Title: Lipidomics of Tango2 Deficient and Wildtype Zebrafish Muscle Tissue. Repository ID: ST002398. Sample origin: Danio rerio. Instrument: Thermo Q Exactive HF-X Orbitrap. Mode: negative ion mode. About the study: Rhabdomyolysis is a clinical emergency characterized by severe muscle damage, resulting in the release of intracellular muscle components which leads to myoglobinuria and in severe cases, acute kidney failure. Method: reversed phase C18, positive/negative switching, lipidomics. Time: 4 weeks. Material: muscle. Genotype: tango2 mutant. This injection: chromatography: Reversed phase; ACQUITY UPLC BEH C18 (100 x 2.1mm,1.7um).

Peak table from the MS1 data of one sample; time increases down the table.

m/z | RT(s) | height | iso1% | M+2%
929.477 | 655 | 9.7e5 | 71 | -
1508.075 | 655 | 8.0e5 | - | -
742.903 | 655 | 6.4e5 | - | -
852.616 | 656 | 1.5e6 | - | -
813.550 | 656 | 1.2e6 | - | -
788.563 | 656 | 1.2e6 | - | -
748.501 | 656 | 8.5e5 | - | -
269.249 | 656 | 8.0e5 | - | -
535.794 | 656 | 4.3e5 | - | -
840.613 | 658 | 3.3e6 | 57 | -
808.566 | 658 | 2.5e6 | 58 | -
835.584 | 658 | 1.4e6 | - | -
779.609 | 658 | 1.2e6 | - | -
851.566 | 658 | 1.0e6 | - | -
741.594 | 658 | 8.2e5 | - | -
1631.203 | 658 | 7.7e5 | - | -
1610.149 | 659 | 1.8e6 | 116 | 60
801.614 | 659 | 8.5e5 | - | -
812.545 | 660 | 2.4e6 | - | -
749.512 | 660 | 2.1e6 | - | -
610.499 | 660 | 2.0e6 | - | -
1147.787 | 660 | 1.6e6 | 52 | -
689.648 | 660 | 1.4e6 | 67 | -
535.522 | 660 | 1.3e6 | - | -
586.499 | 660 | 1.1e6 | - | -
726.591 | 660 | 1.0e6 | - | -
832.511 | 660 | 7.3e5 | - | -
826.562 | 661 | 3.2e6 | 47 | -
464.316 | 661 | 2.8e6 | 25 | -
327.234 | 661 | 2.3e6 | 31 | -
961.482 | 661 | 2.3e6 | 61 | -
1115.761 | 661 | 2.1e6 | 78 | 30
218.870 | 661 | 2.1e6 | - | -
1560.142 | 661 | 1.8e6 | 107 | -
446.305 | 661 | 1.5e6 | - | -
774.158 | 661 | 1.4e6 | - | -
920.479 | 661 | 1.2e6 | - | -
1509.107 | 661 | 9.7e5 | - | -
1574.156 | 661 | 8.5e5 | 141 | -
842.466 | 661 | 6.8e5 | - | -
824.548 | 661 | 5.5e5 | - | -
727.550 | 661 | 4.1e5 | - | -
753.594 | 662 | 3.0e6 | 32 | -
813.615 | 662 | 3.0e6 | 51 | -
279.233 | 662 | 1.2e6 | - | -
745.613 | 662 | 1.1e6 | - | -
725.644 | 662 | 8.7e5 | - | -
874.472 | 662 | 8.1e5 | - | -
919.475 | 662 | 7.0e5 | - | -
1281.808 | 664 | 3.3e6 | 86 | 31
717.593 | 664 | 2.6e6 | 48 | -
1121.772 | 664 | 2.5e6 | 59 | 27
1027.870 | 664 | 1.0e6 | - | -
821.080 | 664 | 6.4e5 | - | -
814.559 | 664 | 6.2e5 | - | -
582.510 | 664 | 5.8e5 | - | -
1465.973 | 664 | 5.8e5 | - | -
673.653 | 664 | 5.3e5 | - | -
777.614 | 665 | 2.2e6 | 47 | -
708.662 | 665 | 7.8e5 | - | -
1089.745 | 666 | 3.2e6 | 66 | 37
704.527 | 666 | 2.7e6 | 39 | -
1505.139 | 666 | 1.1e6 | - | -
707.658 | 666 | 1.0e6 | - | -
1510.118 | 666 | 7.8e5 | - | -
739.551 | 666 | 6.5e5 | - | -
1585.133 | 666 | 6.1e5 | - | -
1551.170 | 668 | 2.7e6 | - | -
1537.142 | 668 | 1.6e6 | - | -
829.581 | 668 | 8.4e5 | - | -
681.534 | 668 | 6.4e5 | - | -
688.527 | 668 | 5.8e5 | - | -
673.484 | 668 | 4.1e5 | - | -
729.593 | 669 | 2.8e6 | - | -
866.630 | 669 | 2.4e6 | 67 | -
1522.165 | 669 | 2.2e6 | - | -
872.621 | 669 | 1.5e6 | 44 | -
1564.186 | 669 | 1.4e6 | - | -
466.331 | 669 | 1.3e6 | - | -
1556.153 | 669 | 1.3e6 | 47 | -
605.590 | 669 | 1.2e6 | - | -
1496.148 | 669 | 1.0e6 | - | -
473.284 | 669 | 8.7e5 | - | -
1508.110 | 669 | 8.5e5 | - | -
845.565 | 669 | 7.8e5 | - | -
1573.153 | 669 | 7.7e5 | - | -
1590.159 | 669 | 7.0e5 | - | -
746.614 | 669 | 6.8e5 | - | -
692.666 | 669 | 5.5e5 | - | -
820.517 | 669 | 5.0e5 | - | -
877.583 | 669 | 4.9e5 | - | -
745.524 | 669 | 4.6e5 | - | -
799.533 | 669 | 4.4e5 | - | -
1586.118 | 670 | 2.9e6 | 96 | 78
1570.123 | 670 | 2.7e6 | 87 | -
780.595 | 670 | 2.0e6 | - | -
1553.137 | 670 | 1.6e6 | - | -
1512.137 | 670 | 1.6e6 | 91 | -
979.495 | 670 | 1.1e6 | 71 | 67
1476.145 | 670 | 9.0e5 | - | -
859.534 | 670 | 7.3e5 | - | -
683.048 | 670 | 6.2e5 | - | -
762.511 | 670 | 5.8e5 | - | -
747.690 | 670 | 5.5e5 | - | -
892.483 | 670 | 5.1e5 | - | -
203.033 | 670 | 5.0e5 | - | -
481.427 | 670 | 4.8e5 | - | -
695.549 | 670 | 3.9e5 | - | -
801.577 | 671 | 2.9e6 | - | -
1514.155 | 671 | 2.4e6 | 98 | -
1562.117 | 671 | 2.2e6 | - | -
703.663 | 671 | 2.0e6 | 43 | -
349.276 | 671 | 1.6e6 | - | -
705.679 | 671 | 1.1e6 | 43 | -
1526.120 | 671 | 1.0e6 | - | -
329.249 | 671 | 9.9e5 | - | -
1594.171 | 671 | 9.8e5 | - | -
1569.169 | 671 | 8.4e5 | - | -
854.635 | 671 | 7.8e5 | - | -
845.657 | 671 | 6.4e5 | - | -
819.081 | 671 | 5.2e5 | - | -
1464.901 | 673 | 1.0e6 | 91 | -
905.678 | 673 | 9.1e5 | - | -
681.499 | 673 | 8.8e5 | - | -
1546.126 | 673 | 7.6e5 | 101 | -
721.674 | 673 | 7.3e5 | - | -
823.609 | 673 | 5.7e5 | - | -
807.642 | 673 | 4.0e5 | - | -
1265.814 | 674 | 2.5e6 | 64 | 36
840.662 | 674 | 1.4e6 | 53 | -
1129.779 | 674 | 1.3e6 | 49 | -
697.492 | 674 | 1.3e6 | - | -
863.523 | 674 | 9.9e5 | 44 | -
1531.150 | 674 | 6.0e5 | - | -
722.677 | 674 | 5.5e5 | - | -
879.505 | 674 | 5.1e5 | - | -
896.638 | 674 | 3.6e5 | - | -
850.561 | 675 | 1.5e6 | - | -
744.521 | 675 | 8.0e5 | - | -
735.691 | 675 | 7.9e5 | - | -
870.627 | 675 | 7.4e5 | - | -
1534.135 | 675 | 6.3e5 | - | -
1560.117 | 675 | 4.9e5 | - | -
303.233 | 675 | 4.8e5 | - | -
895.136 | 675 | 4.0e5 | - | -
787.721 | 675 | 3.9e5 | - | -
794.074 | 675 | 3.6e5 | - | -
1007.900 | 675 | 2.7e5 | - | -
815.632 | 676 | 2.4e6 | - | -
755.610 | 676 | 2.2e6 | - | -
598.543 | 676 | 2.1e6 | 37 | -
552.538 | 676 | 1.4e6 | - | -
937.484 | 676 | 9.7e5 | - | -
1510.126 | 676 | 9.4e5 | 61 | -
1438.882 | 676 | 9.0e5 | 92 | -
464.315 | 676 | 8.5e5 | - | -
926.655 | 676 | 8.4e5 | - | -
1119.758 | 676 | 7.6e5 | - | -
446.305 | 676 | 3.9e5 | - | -
1483.102 | 676 | 3.9e5 | - | -
822.534 | 676 | 3.6e5 | - | -
1626.956 | 676 | 3.1e5 | - | -
674.515 | 678 | 3.3e6 | 39 | -
1104.763 | 678 | 1.8e6 | - | -
782.615 | 678 | 1.1e6 | 52 | -
960.675 | 678 | 7.7e5 | - | -
709.563 | 678 | 7.4e5 | 50 | -
451.453 | 678 | 7.3e5 | - | -
910.637 | 678 | 6.8e5 | - | -
1486.120 | 678 | 5.6e5 | - | -
681.046 | 678 | 5.3e5 | - | -
900.637 | 679 | 2.6e6 | 56 | -
596.564 | 679 | 2.0e6 | 59 | -
914.641 | 679 | 1.9e6 | - | -
768.520 | 679 | 1.1e6 | - | -
672.563 | 679 | 1.1e6 | - | -
642.570 | 679 | 8.8e5 | 59 | -
858.531 | 679 | 8.1e5 | - | -
853.647 | 679 | 8.0e5 | - | -
742.578 | 679 | 7.3e5 | - | -
731.611 | 679 | 6.3e5 | - | -
856.517 | 679 | 6.0e5 | - | -
785.514 | 679 | 3.2e5 | - | -
844.588 | 680 | 3.2e6 | 64 | 28
775.635 | 680 | 7.9e5 | - | -
793.626 | 680 | 7.2e5 | - | -
894.628 | 680 | 6.7e5 | - | -
835.660 | 680 | 4.7e5 | - | -
809.520 | 680 | 4.3e5 | - | -
539.788 | 680 | 4.2e5 | - | -
619.606 | 682 | 4.2e5 | - | -
796.573 | 683 | 2.4e6 | - | -
1135.787 | 683 | 2.0e6 | 86 | -
1606.189 | 683 | 1.9e6 | 64 | 72
703.549 | 683 | 1.6e6 | - | -
827.630 | 683 | 1.2e6 | - | -
767.611 | 683 | 1.2e6 | 52 | -
942.692 | 683 | 9.9e5 | - | -
718.577 | 683 | 9.7e5 | 49 | -
218.869 | 683 | 9.5e5 | - | -
